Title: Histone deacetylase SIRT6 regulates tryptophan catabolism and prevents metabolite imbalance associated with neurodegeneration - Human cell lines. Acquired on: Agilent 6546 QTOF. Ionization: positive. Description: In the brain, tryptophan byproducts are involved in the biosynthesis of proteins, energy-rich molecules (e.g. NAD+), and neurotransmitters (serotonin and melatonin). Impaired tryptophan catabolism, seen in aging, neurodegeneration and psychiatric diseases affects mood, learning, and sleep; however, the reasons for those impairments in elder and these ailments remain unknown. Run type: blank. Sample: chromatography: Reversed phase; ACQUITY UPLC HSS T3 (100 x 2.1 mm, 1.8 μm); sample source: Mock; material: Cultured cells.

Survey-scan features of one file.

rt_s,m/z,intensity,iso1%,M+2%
78,171.005,1.3e5,-,-
78,53.018,1.2e5,-,-
78,295.882,1.2e5,17,67
78,140.961,1.2e5,-,-
78,238.884,1.2e5,-,-
78,133.972,1.1e5,-,-
78,181.988,1.1e5,-,-
78,143.997,1.0e5,-,-
78,82.518,9.9e4,-,-
78,90.526,9.6e4,-,-
78,138.968,9.3e4,-,-
78,143.959,8.5e4,-,-
78,139.964,8.1e4,-,-
78,320.936,7.8e4,-,-
78,63.003,7.6e4,-,-
78,158.482,7.6e4,-,-
78,70.012,7.1e4,-,-
78,240.880,6.9e4,23,70
78,94.045,6.7e4,-,-
78,336.909,6.3e4,-,-
78,102.535,6.2e4,-,-
78,107.960,6.1e4,-,-
78,239.966,5.8e4,19,-
78,230.889,5.7e4,-,-
78,185.023,5.7e4,-,-
78,299.878,5.7e4,12,-
78,322.934,5.6e4,-,-
79,190.979,1.9e6,6,60
79,149.953,1.9e6,4,59
79,194.975,7.8e5,6,4
79,153.948,7.2e5,4,4
79,93.504,6.3e5,-,-
79,94.502,4.0e5,-,-
79,72.990,3.6e5,-,-
79,95.501,2.7e5,-,-
79,73.989,2.5e5,-,-
79,74.988,1.5e5,-,-
79,105.963,1.0e5,-,-
79,346.900,9.7e4,25,98
79,95.003,9.2e4,-,-
79,305.873,8.8e4,28,97
79,145.035,8.8e4,-,-
79,344.903,8.6e4,-,-
79,303.876,8.3e4,-,-
79,132.003,8.3e4,-,-
79,130.958,5.4e4,-,-
82,140.068,3.7e5,8,-
82,156.042,1.8e5,8,8
83,64.016,4.3e6,2,-
83,220.934,7.4e4,-,-
83,105.042,6.4e4,-,-
83,288.921,5.6e4,-,-
84,113.107,2.5e5,6,-
85,144.063,1.6e6,6,1
85,90.976,9.9e5,1,-
85,226.951,8.2e5,4,2
85,242.925,3.2e5,4,8
85,362.925,2.2e5,6,-
85,430.913,1.9e5,7,-
85,294.938,1.9e5,6,-
85,106.950,1.5e5,-,-
85,378.899,1.4e5,5,-
85,498.900,1.4e5,9,-
85,310.912,1.3e5,-,-
85,446.887,1.2e5,8,10
85,174.938,1.1e5,-,-
85,566.887,1.0e5,9,-
85,112.048,1.0e5,-,-
85,514.874,9.8e4,-,-
85,582.861,8.2e4,-,-
85,634.874,8.1e4,-,-
85,702.862,6.5e4,-,-
85,650.848,6.4e4,-,-
85,160.037,6.3e4,-,-
85,258.899,6.2e4,-,-
85,122.924,5.9e4,-,-
85,718.836,5.3e4,-,-
87,172.094,1.5e5,8,-
87,181.025,1.1e5,-,-
87,128.068,9.1e4,6,-
87,154.058,6.1e4,-,-
88,122.081,2.6e6,5,1
88,104.107,8.6e5,6,-
88,177.134,7.0e5,-,-
88,164.128,2.2e5,15,-
88,60.055,2.2e5,-,-
88,129.102,1.2e5,-,-
88,232.115,1.2e5,10,-
88,120.101,5.3e4,-,-
89,141.113,3.4e6,7,-
89,150.112,2.6e5,7,-
89,155.129,8.9e4,-,-
90,134.045,1.9e6,5,1
90,106.086,1.1e6,5,1
90,210.133,3.8e5,11,-
90,133.097,1.8e5,-,-
90,106.050,1.5e5,-,-
90,116.034,9.7e4,-,-
90,142.938,9.6e4,-,-
90,88.039,7.4e4,-,-
90,120.065,5.3e4,-,-
92,137.983,1.9e5,-,-
92,156.026,1.3e5,5,-
92,133.027,1.0e5,-,-
92,234.946,9.0e4,-,-
92,218.974,7.6e4,5,-
92,257.932,6.0e4,-,-
92,252.976,5.5e4,-,-
92,120.956,5.3e4,-,-
94,270.111,9.0e5,11,5
94,142.932,1.3e5,-,-
97,350.185,3.3e5,17,6
97,121.072,2.8e5,-,-
97,299.163,2.4e5,16,5
97,283.168,2.2e5,15,5
97,343.116,1.7e5,14,5
97,366.180,1.6e5,19,6
97,364.200,9.9e4,19,-
98,61.039,1.5e6,1,-
98,325.142,2.3e5,16,7
98,116.070,2.0e5,6,-
98,342.143,1.6e5,-,-
99,157.108,2.6e5,7,-
99,93.054,9.2e4,-,-
100,359.184,5.7e5,17,6
100,315.158,2.5e5,15,5
100,192.159,2.0e5,10,-
100,60.044,9.6e4,-,-
102,331.153,8.0e5,13,5
102,150.112,5.9e5,7,-
102,89.506,2.3e5,-,-
102,81.520,2.2e5,-,-
102,158.961,1.8e5,6,-
102,269.127,1.3e5,10,23
102,158.002,9.3e4,-,-
102,357.168,8.5e4,17,-
102,61.007,6.5e4,-,-
102,173.529,6.1e4,15,-
103,72.081,5.3e6,12,-
103,210.079,2.6e6,9,5
103,419.151,1.1e6,17,10
103,650.204,2.6e5,27,18
103,182.985,9.1e4,8,26
103,141.958,7.0e4,-,-
104,327.158,6.5e6,15,4
104,441.133,8.9e5,17,10
104,457.106,1.7e5,17,16
105,118.088,3.9e7,14,1
105,72.081,1.3e7,5,-
105,232.061,7.9e5,9,5
105,235.165,1.2e5,13,-
105,119.082,1.1e5,-,-
105,364.125,8.5e4,15,-
105,349.139,8.1e4,15,-
105,73.077,6.3e4,-,-
107,248.035,4.5e5,9,12
107,140.068,3.1e5,6,-
108,155.054,1.5e5,-,-
108,606.918,5.9e4,-,-
109,133.072,1.0e5,-,-
109,90.507,6.8e4,-,-
110,142.932,1.7e5,-,-
110,194.117,8.5e4,19,-
110,164.091,5.8e4,-,-
112,293.097,1.5e5,12,-
112,98.984,7.3e4,-,-
114,127.015,1.1e5,-,-
114,145.049,6.3e4,9,-
117,658.880,1.3e5,17,11
117,142.938,6.9e4,-,-
117,137.983,5.8e4,-,-
118,301.473,1.3e5,7,-
118,218.974,7.0e4,7,-
119,321.987,6.0e4,8,-
120,234.946,1.0e5,17,21
124,89.506,2.0e5,-,-
124,60.044,1.7e5,-,-
125,90.507,5.9e4,-,-
128,61.039,1.7e5,-,-
129,158.961,2.0e5,-,-
129,136.061,8.9e4,7,57
129,280.960,5.7e4,19,-
130,79.021,4.9e5,-,-
130,101.003,1.4e5,-,-
130,213.134,6.2e4,-,-
130,111.020,5.8e4,-,-
132,192.159,8.2e5,10,-
132,196.100,1.2e5,-,-
132,134.081,1.2e5,-,-
133,72.081,1.7e7,5,-
133,235.165,9.4e5,12,-
133,140.068,3.4e5,6,-
133,548.178,2.9e5,22,11
133,333.132,1.0e5,-,-
133,226.074,9.0e4,-,-
133,327.157,8.7e4,18,-
133,257.147,8.3e4,14,-
133,763.223,7.4e4,-,-
134,118.088,3.9e7,-,-
134,119.090,7.7e6,8,1
134,224.149,5.3e5,11,-
134,202.180,4.2e5,12,-
134,123.055,2.5e5,7,-
134,139.051,1.5e5,7,-
134,308.090,9.6e4,12,-
134,107.070,9.6e4,-,-
134,102.127,9.3e4,-,-
134,453.080,9.1e4,13,12
134,317.192,8.2e4,-,-
134,158.117,7.3e4,-,-
134,73.077,7.1e4,-,-
134,205.093,6.9e4,-,-
134,130.086,6.3e4,-,-
134,182.081,6.2e4,-,-
134,318.176,5.9e4,-,-
134,247.128,5.9e4,-,-
134,302.181,5.8e4,-,-
134,158.154,5.7e4,-,-
136,129.052,1.1e5,7,5
136,130.050,9.4e4,6,-
136,194.117,6.2e4,-,-
139,241.165,9.9e4,12,-
139,234.946,6.4e4,13,-
141,162.112,4.5e5,8,-
143,61.039,2.2e5,1,-
144,132.102,7.3e5,8,1
144,86.096,5.5e4,-,-
147,173.078,3.2e5,8,-
147,151.096,3.0e5,7,1
147,168.123,2.1e5,6,-
147,172.096,1.4e5,-,-
156,143.068,8.1e4,7,-
157,301.473,1.4e5,23,-
159,280.960,5.9e4,-,-
159,508.002,5.3e4,-,-
161,198.052,3.7e5,8,1
161,241.058,2.0e5,7,-
161,122.096,1.9e5,10,-
161,181.026,1.4e5,6,-
161,203.008,1.2e5,6,-
163,321.987,7.1e4,-,-
177,606.918,1.3e5,-,-
177,100.112,1.0e5,8,-
179,186.112,8.6e4,-,-
182,73.532,7.5e4,-,-
186,89.507,3.5e5,-,-
186,158.002,1.4e5,-,-
187,157.083,2.6e5,6,-
187,135.101,5.5e4,-,-
188,81.520,2.8e5,-,-
188,158.961,2.0e5,-,-
188,61.007,7.9e4,-,-
188,178.107,5.8e4,-,-
194,115.039,1.3e7,6,1
194,133.049,2.8e6,6,1
194,87.044,2.0e6,5,1
194,155.031,9.8e5,6,1
194,122.081,5.3e5,5,-
194,319.010,3.9e5,16,9
194,692.955,2.9e5,22,6
194,227.995,2.8e5,11,28
194,450.044,2.4e5,28,5
194,435.080,2.0e5,20,5
194,309.055,1.5e5,14,3
194,318.002,1.5e5,-,-
194,152.023,1.4e5,12,-
194,421.091,1.4e5,21,-
194,289.049,1.4e5,13,-
194,303.038,1.3e5,14,-
194,287.060,9.3e4,24,-
194,106.515,9.1e4,-,-
194,150.076,8.7e4,9,-
194,419.102,7.8e4,32,-
194,708.950,5.6e4,21,7
194,287.072,5.6e4,17,-
196,177.013,1.1e5,7,-
196,127.028,6.1e4,-,-
197,140.068,4.7e5,6,-
201,99.044,1.4e5,6,-
203,220.146,6.0e4,12,29
207,217.104,8.3e5,10,2
207,195.122,2.9e5,9,-
207,212.149,7.7e4,10,-
208,153.138,6.8e4,9,-
209,606.918,1.0e5,17,-
211,166.086,1.7e5,13,-
213,100.075,2.1e5,6,-
213,122.057,1.1e5,-,-
217,301.473,1.1e5,24,-
227,157.083,1.1e6,7,1
227,152.128,1.5e5,7,-
227,59.049,1.4e5,-,-
227,135.101,1.3e5,9,-
227,117.091,9.7e4,-,-
231,182.985,1.3e5,-,-
243,171.062,6.4e4,-,-
251,135.101,1.2e5,-,-
251,117.091,9.6e4,-,-
260,157.083,1.5e6,7,1
260,135.101,2.0e5,8,-
260,59.049,1.9e5,-,-
261,152.128,2.1e5,7,1
261,117.091,1.1e5,-,-
276,158.002,1.5e5,-,-
297,141.958,9.8e4,-,-
316,261.130,4.3e5,13,2
316,239.148,1.9e5,12,3
316,256.175,1.8e5,12,2
321,157.083,2.6e5,7,-
321,135.101,1.8e5,8,2
322,158.961,2.6e5,-,-
349,183.099,1.6e5,11,-
349,143.106,8.1e4,9,-
371,102.091,8.4e4,6,-
377,144.174,6.5e4,12,-
384,178.133,7.9e4,14,-
386,146.081,1.3e5,7,-
392,114.091,4.4e6,7,-
392,136.073,1.6e6,7,-
392,227.175,2.6e5,15,-
392,249.157,1.5e5,15,-
395,102.091,5.8e4,-,-
400,305.156,3.4e5,17,-
400,300.201,3.4e5,16,-
400,283.174,1.3e5,15,-
404,316.211,7.6e4,17,-
410,102.091,1.7e5,5,-
417,864.033,1.1e5,17,-
417,864.177,1.0e5,19,-
417,863.891,1.0e5,25,98
417,863.748,8.8e4,36,104
417,864.320,8.6e4,29,-
417,864.463,7.0e4,52,103
417,863.604,5.8e4,-,-
420,130.159,4.2e6,9,-
420,866.036,1.2e5,10,-
420,866.179,1.2e5,12,7
420,866.322,9.6e4,9,-
420,865.606,6.9e4,72,10
422,344.227,3.2e5,18,-
422,349.182,1.9e5,21,-
422,327.200,6.8e4,-,-
424,869.318,7.3e4,-,-
425,869.750,4.0e5,39,2
425,869.606,2.7e5,84,3
425,869.462,1.6e5,-,-
425,761.157,7.0e4,97,-
426,870.036,5.2e5,12,-
426,870.179,4.9e5,7,-
426,869.893,4.8e5,20,-
426,870.322,4.1e5,3,-
426,870.465,3.2e5,4,4
426,761.407,8.8e4,47,-
426,761.282,7.6e4,77,-
426,761.533,7.1e4,-,-
431,178.061,1.0e5,10,-
432,316.211,1.5e5,20,-
432,265.202,6.7e4,18,-
435,171.099,1.2e6,8,1
435,149.117,7.4e5,8,1
435,73.065,1.5e5,-,-
435,166.143,1.4e5,7,-
435,59.049,6.6e4,-,-
435,117.091,6.3e4,-,-
436,131.106,6.7e4,-,-
437,388.253,2.4e5,19,4
437,393.209,1.5e5,19,-
444,73.065,9.0e4,-,-
446,215.125,8.2e4,10,-
448,432.279,2.4e5,23,5
448,437.235,1.4e5,23,-
449,73.532,8.9e4,-,-
451,209.128,1.7e5,13,-
454,282.190,8.1e4,-,-
456,476.305,1.8e5,26,-
456,481.261,1.1e5,23,-
459,279.217,2.2e5,19,-
461,81.520,2.9e5,-,-
461,111.117,6.9e4,-,-
463,203.139,2.2e5,11,-
464,520.331,1.4e5,25,-
464,525.287,8.1e4,29,-
465,61.007,8.9e4,-,-
470,564.357,9.1e4,30,-
471,173.164,7.3e4,-,-
474,120.055,9.1e4,-,-
475,199.094,1.6e5,11,-
476,608.383,5.9e4,32,-
483,845.154,1.0e5,-,-
484,845.297,1.1e5,-,-
484,788.878,1.0e5,-,-
484,788.944,9.5e4,-,-
484,789.011,9.4e4,-,-
484,845.368,8.9e4,-,-
484,845.082,8.7e4,-,-
484,251.136,8.4e4,-,-
484,788.810,8.2e4,79,-
484,910.087,7.5e4,-,-
484,845.010,7.3e4,76,-
484,910.164,7.2e4,-,-
